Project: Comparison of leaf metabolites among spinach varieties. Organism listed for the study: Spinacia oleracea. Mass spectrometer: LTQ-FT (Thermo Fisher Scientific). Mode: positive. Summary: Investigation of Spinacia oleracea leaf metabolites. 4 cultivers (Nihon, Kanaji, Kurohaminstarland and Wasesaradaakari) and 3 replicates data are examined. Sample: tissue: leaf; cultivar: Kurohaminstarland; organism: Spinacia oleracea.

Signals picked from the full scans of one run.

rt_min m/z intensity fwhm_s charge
51.51 304.149 4.3e4 21 -
51.51 841.465 1.9e4 25 1
51.51 655.277 1.6e4 23 -
51.51 1495.670 1.2e4 62 -
51.51 599.409 6.9e3 6 -
51.54 644.591 1.9e4 114 -
51.56 469.354 1.7e4 25 -
51.56 872.578 1.4e4 22 -
51.56 188.019 1.2e4 13 -
51.62 610.302 1.5e4 14 -
51.62 759.572 8.6e3 25 -
51.67 956.631 3.3e4 28 -
51.67 609.263 2.4e4 49 -
51.67 778.547 2.0e4 20 -
51.67 615.498 1.5e4 17 -
51.67 402.810 1.3e4 38 -
51.70 666.603 3.3e4 182 -
51.70 189.018 8.4e3 14 -
51.73 188.019 1.1e4 16 -
51.73 117.590 4.7e3 37 -
51.76 957.634 2.1e4 27 -
51.76 683.575 1.3e4 49 -
51.76 1101.719 1.0e4 7 -
51.76 1201.766 9.9e3 64 -
51.76 304.636 6.6e3 10 -
51.79 811.920 1.4e4 16 -
51.79 727.363 1.1e4 17 -
51.79 1215.784 7.2e3 13 -
51.79 377.033 6.7e3 24 -
51.82 780.554 9.5e3 18 -
51.82 961.587 4.9e3 14 -
51.82 785.484 4.8e3 16 -
51.85 553.261 1.2e4 20 -
51.85 188.021 1.0e4 18 -
51.85 280.248 6.1e3 9 -
51.85 1103.702 6.0e3 24 -
51.85 810.433 5.8e3 9 -
51.85 236.177 2.8e3 12 -
51.91 382.029 1.7e4 125 -
51.91 1286.168 1.5e4 144 1
51.91 684.077 7.5e3 50 -
51.94 469.353 1.5e4 89 -
51.94 699.596 9.5e3 18 -
51.94 378.046 5.8e3 75 -
51.97 612.290 7.5e3 27 -
52.00 188.019 1.2e4 22 -
52.00 767.787 6.5e3 15 -
52.03 304.636 3.7e3 9 -
52.06 1123.614 1.5e4 109 1
52.06 1218.773 1.1e4 22 -
52.06 379.032 5.2e3 88 -
52.09 617.419 1.3e4 38 -
52.12 540.947 1.5e4 9 -
52.12 1288.172 1.0e4 68 -
52.12 759.572 4.6e3 14 -
52.16 1125.684 4.2e4 222 -
52.16 376.030 3.1e4 91 1
52.16 700.535 1.6e4 22 -
52.16 683.074 1.4e4 99 -
52.16 619.436 1.3e4 13 -
52.16 1495.682 1.1e4 30 -
52.16 741.525 9.9e3 38 -
52.16 984.854 9.4e3 46 -
52.16 304.637 6.9e3 9 -
52.16 1133.741 6.0e3 33 -
52.19 783.465 1.1e4 14 -
52.19 810.936 4.2e3 20 -
52.22 401.284 1.7e4 13 -
52.22 394.330 7.3e3 22 -
52.22 778.509 7.2e3 13 -
52.24 601.425 1.9e4 20 -
52.24 583.414 1.7e4 27 1
52.24 599.409 1.1e4 35 -
52.36 235.182 2.4e4 11 -
52.36 609.263 2.1e4 22 -
52.36 585.431 1.2e4 18 -
52.36 1139.587 4.7e3 11 -
52.39 378.030 2.6e4 41 -
52.39 718.598 2.0e4 22 -
52.39 235.165 1.3e4 7 -
52.39 1215.784 1.2e4 19 -
52.39 1121.641 1.2e4 23 -
52.39 764.531 1.2e4 15 -
52.39 683.575 1.2e4 52 -
52.39 1084.689 1.1e4 21 -
52.39 304.641 9.8e3 103 -
52.39 394.323 9.4e3 20 -
52.39 1103.701 6.9e3 35 -
52.42 607.255 2.9e4 11 1
52.42 1200.764 1.3e4 44 -
52.42 249.181 1.2e4 35 -
52.42 188.019 1.1e4 24 -
52.42 1106.671 9.8e3 37 -
52.42 653.572 7.8e3 33 -
52.42 189.018 6.9e3 75 -
52.42 1124.717 6.5e3 21 -
52.42 304.644 4.5e3 49 -
52.46 553.261 1.3e4 53 -
52.46 1101.720 8.6e3 34 -
52.46 1371.124 6.9e3 13 -
